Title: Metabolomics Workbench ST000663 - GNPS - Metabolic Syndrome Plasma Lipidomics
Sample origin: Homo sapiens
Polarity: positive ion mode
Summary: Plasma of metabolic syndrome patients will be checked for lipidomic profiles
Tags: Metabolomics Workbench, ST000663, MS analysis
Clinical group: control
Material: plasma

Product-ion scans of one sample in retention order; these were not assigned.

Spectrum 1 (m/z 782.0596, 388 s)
{"mass": [125.0000, 184.0733, 185.0773, 186.0779, 576.5103, 579.5471, 597.4871, 625.5210, 626.5167, 722.4756, 732.6123, 736.5932, 753.6022, 754.5994, 758.5726, 759.5695, 760.5694, 761.5690, 771.4641, 772.5722, 772.5849, 772.6148, 773.5838, 774.6166, 779.1270, 780.0156], "ab": [12, 1000, 65, 22, 12, 28, 20, 29, 14, 18, 31, 13, 18, 23, 14, 153, 168, 124, 18, 28, 65, 23, 172, 18, 32, 14]}

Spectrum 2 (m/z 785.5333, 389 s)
{"mass": [86.0978, 125.0001, 184.0735, 185.0764, 783.0659], "ab": [17, 39, 1000, 190, 49]}

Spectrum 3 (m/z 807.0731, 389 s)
{"mass": [86.0974, 125.0006, 146.9823, 184.0734, 185.0766, 186.0800, 601.5192, 623.5046, 747.4914, 748.4995, 784.5851, 785.5876, 786.5917, 787.5891, 787.6328, 788.6028, 807.0698], "ab": [18, 27, 27, 1000, 61, 19, 83, 287, 311, 25, 554, 774, 518, 192, 18, 29, 24]}

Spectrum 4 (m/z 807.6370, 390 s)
{"mass": [124.9994, 184.0731, 185.0766, 602.5240, 623.5035, 624.5062, 747.5031, 748.4958, 771.4925, 784.5811, 785.5814, 786.5977, 787.5994, 789.6255, 805.0358, 807.6298], "ab": [12, 520, 29, 17, 19, 72, 11, 80, 10, 47, 27, 31, 12, 12, 19, 1000]}

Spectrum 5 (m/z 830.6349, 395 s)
{"mass": [184.0734, 625.5284, 647.4988, 742.5758, 743.5740, 770.5024, 771.4945, 772.5842, 808.5886], "ab": [222, 12, 92, 34, 171, 18, 111, 1000, 18]}

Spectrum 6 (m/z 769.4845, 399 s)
{"mass": [184.0738, 185.0764, 758.1462, 760.5846, 761.5884], "ab": [335, 16, 11, 1000, 49]}

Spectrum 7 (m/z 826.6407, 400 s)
{"mass": [184.0746, 185.0741, 186.0720, 766.1131, 766.5766, 766.5997, 768.5928, 768.6357, 771.4604, 808.6922, 809.5634, 817.5661], "ab": [327, 37, 18, 11, 97, 72, 1000, 22, 43, 22, 22, 44]}

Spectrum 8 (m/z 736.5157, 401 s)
{"mass": [124.9982, 184.0735, 185.0764, 186.0781, 267.2234, 293.2789, 359.2552, 359.2738, 361.2720, 364.2570, 378.2770, 378.2919, 480.3344, 595.4983, 734.2068, 736.5201], "ab": [60, 1000, 183, 73, 31, 32, 198, 60, 54, 48, 184, 24, 55, 77, 68, 356]}

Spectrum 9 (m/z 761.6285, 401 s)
{"mass": [86.0979, 125.0003, 166.0624, 184.0736, 184.9619, 185.0761, 496.3393, 497.3411, 505.3467, 578.5197, 759.1439], "ab": [34, 73, 11, 1000, 17, 373, 20, 27, 13, 16, 125]}

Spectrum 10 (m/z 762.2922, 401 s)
{"mass": [86.0975, 124.9998, 184.0732, 185.0763, 186.0772, 759.1370], "ab": [23, 44, 1000, 191, 14, 21]}

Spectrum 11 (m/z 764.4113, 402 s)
{"mass": [86.0987, 125.0034, 127.0038, 166.0597, 184.0742, 185.0775, 186.0770, 187.0832, 579.5273, 583.5254, 707.5239, 708.5284, 745.5680, 748.5923, 749.5801, 750.5417, 750.6152, 760.5797, 760.6027, 761.5883, 762.6029], "ab": [24, 62, 27, 21, 1000, 428, 319, 104, 203, 37, 27, 20, 21, 49, 21, 49, 28, 82, 87, 197, 63]}

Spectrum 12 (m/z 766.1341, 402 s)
{"mass": [184.0719, 185.0748, 185.0888, 186.0768, 187.0822, 188.0794, 580.5305, 581.5585, 625.4801, 625.5298], "ab": [360, 195, 39, 299, 167, 13, 1000, 207, 48, 251]}

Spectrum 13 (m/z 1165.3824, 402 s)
{"mass": [184.0732, 733.6218, 734.6275, 735.5841, 742.5864, 757.6204, 760.5820, 761.5837, 762.5984, 768.5889, 768.6168, 768.6352, 770.5724, 772.5855, 773.5646, 782.5558, 794.5983, 794.6239, 795.6011, 807.5844, 808.0538, 808.5854, 809.5830, 810.5966, 811.6017, 835.5954, 1165.3842], "ab": [129, 53, 35, 14, 64, 21, 1000, 191, 120, 89, 54, 14, 22, 14, 22, 83, 72, 21, 48, 29, 30, 22, 30, 468, 44, 23, 18]}

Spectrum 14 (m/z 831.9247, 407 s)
{"mass": [184.0723, 185.0749, 744.5881, 772.5597, 786.5864, 807.9938, 810.5948, 811.6005, 811.6756, 812.6073], "ab": [490, 37, 10, 17, 23, 12, 1000, 964, 12, 13]}

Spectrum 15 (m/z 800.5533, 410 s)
{"mass": [184.0739, 185.0781, 198.0886, 385.2772, 416.2955, 659.5349, 659.5586, 770.6038, 770.6371, 771.6192, 772.5817, 786.5836, 786.6074, 787.5912, 787.6133, 788.6063, 789.6090, 794.5865, 794.6340, 795.5991, 795.6223, 796.5847, 796.6231, 800.5496], "ab": [930, 133, 72, 479, 206, 372, 204, 165, 47, 394, 118, 597, 231, 255, 279, 446, 191, 88, 48, 336, 120, 120, 136, 1000]}

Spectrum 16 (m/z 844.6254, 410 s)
{"mass": [184.0730, 786.5983, 810.5776, 835.6118, 836.6320, 844.6246], "ab": [281, 1000, 15, 18, 18, 564]}

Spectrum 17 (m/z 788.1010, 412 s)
{"mass": [86.0978, 125.0001, 166.0626, 184.0732, 185.0759, 524.3698, 525.3708, 785.0725, 786.5998], "ab": [36, 88, 12, 1000, 310, 13, 19, 55, 11]}

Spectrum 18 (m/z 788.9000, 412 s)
{"mass": [86.0978, 125.0001, 184.0733, 185.0761, 186.0776, 525.3720, 526.3764, 786.0695], "ab": [27, 68, 1000, 547, 277, 19, 22, 150]}

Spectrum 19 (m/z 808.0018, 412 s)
{"mass": [125.0010, 184.0724, 185.0755, 786.5971, 787.6015, 788.6039], "ab": [13, 425, 48, 992, 1000, 50]}

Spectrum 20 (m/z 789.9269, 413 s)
{"mass": [124.9999, 184.0735, 185.0765, 186.0778, 187.0811, 774.6003, 775.6063, 786.5983, 787.0730, 787.6034], "ab": [37, 1000, 458, 334, 47, 24, 21, 28, 63, 24]}

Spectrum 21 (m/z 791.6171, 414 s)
{"mass": [184.0736, 185.0759, 186.0812, 187.0806, 605.5576, 606.5532, 651.5227, 651.5504, 786.6083, 789.5956, 791.6119], "ab": [126, 65, 62, 28, 9, 56, 10, 14, 6, 13, 1000]}

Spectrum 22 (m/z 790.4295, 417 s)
{"mass": [86.0985, 125.0004, 184.0726, 185.0756, 186.0774, 187.0815, 506.3570, 603.5418, 605.5479, 649.5215, 733.5332, 734.5309, 744.5834, 747.4915, 751.5494, 759.5445, 768.5567, 771.6360, 774.5942, 775.6010, 776.6018, 786.5957, 787.5994, 788.0554, 788.0997, 788.6038], "ab": [19, 39, 991, 270, 172, 34, 12, 17, 75, 11, 12, 16, 12, 12, 16, 18, 18, 23, 549, 890, 493, 687, 1000, 29, 14, 490]}

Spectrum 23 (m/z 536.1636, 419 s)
{"mass": [73.0467, 147.0656, 149.0446, 207.0336, 221.0860, 223.0620, 265.0215, 281.0521, 299.0593, 326.9681, 341.0156, 344.9709, 359.0294, 415.0351, 415.0609, 503.0771, 503.1039, 519.1361, 536.1646], "ab": [60, 164, 112, 22, 94, 56, 89, 1000, 170, 218, 140, 49, 23, 280, 28, 24, 380, 291, 907]}

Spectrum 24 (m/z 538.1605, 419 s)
{"mass": [73.0492, 147.0661, 148.0665, 149.0426, 149.0616, 151.0463, 221.0780, 265.0195, 281.0526, 282.0464, 283.0501, 299.0672, 300.0598, 326.9658, 328.9806, 416.0422, 417.0400, 505.0935, 505.1150, 521.1456, 538.1623], "ab": [66, 63, 16, 75, 79, 32, 19, 84, 598, 479, 687, 247, 39, 70, 141, 106, 285, 117, 29, 192, 1000]}

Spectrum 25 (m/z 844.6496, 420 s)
{"mass": [184.0727, 659.6009, 786.5986], "ab": [166, 23, 1000]}

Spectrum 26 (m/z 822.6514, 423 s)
{"mass": [184.0734, 185.0759, 186.0794, 812.6147, 813.6158, 814.6237, 815.6227, 820.0011], "ab": [1000, 82, 29, 287, 562, 420, 134, 26]}

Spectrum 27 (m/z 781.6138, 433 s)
{"mass": [146.9866, 184.0713, 307.2985, 385.2788, 392.2986, 492.3419, 598.5527, 640.5519, 640.5758, 720.5508, 722.5403, 759.6391, 763.6412, 779.0808, 781.6095], "ab": [5, 26, 7, 7, 10, 8, 119, 35, 9, 9, 210, 7, 9, 10, 1000]}

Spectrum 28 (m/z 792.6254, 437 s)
{"mass": [125.0030, 184.0726, 185.0747, 186.0768, 187.0760, 524.3664, 651.5352, 734.6342, 788.6165, 790.0683, 792.6210], "ab": [6, 142, 49, 34, 11, 10, 11, 6, 70, 11, 1000]}

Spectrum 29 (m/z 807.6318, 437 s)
{"mass": [184.0735, 504.3369, 506.3388, 506.3738, 579.5342, 624.5671, 665.4470, 720.5353, 720.5677, 748.5587, 786.5991, 805.0486, 807.6277], "ab": [28, 27, 9, 17, 71, 170, 13, 15, 7, 208, 11, 11, 1000]}

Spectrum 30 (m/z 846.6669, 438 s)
{"mass": [184.0729, 786.0703, 788.6130], "ab": [285, 11, 1000]}
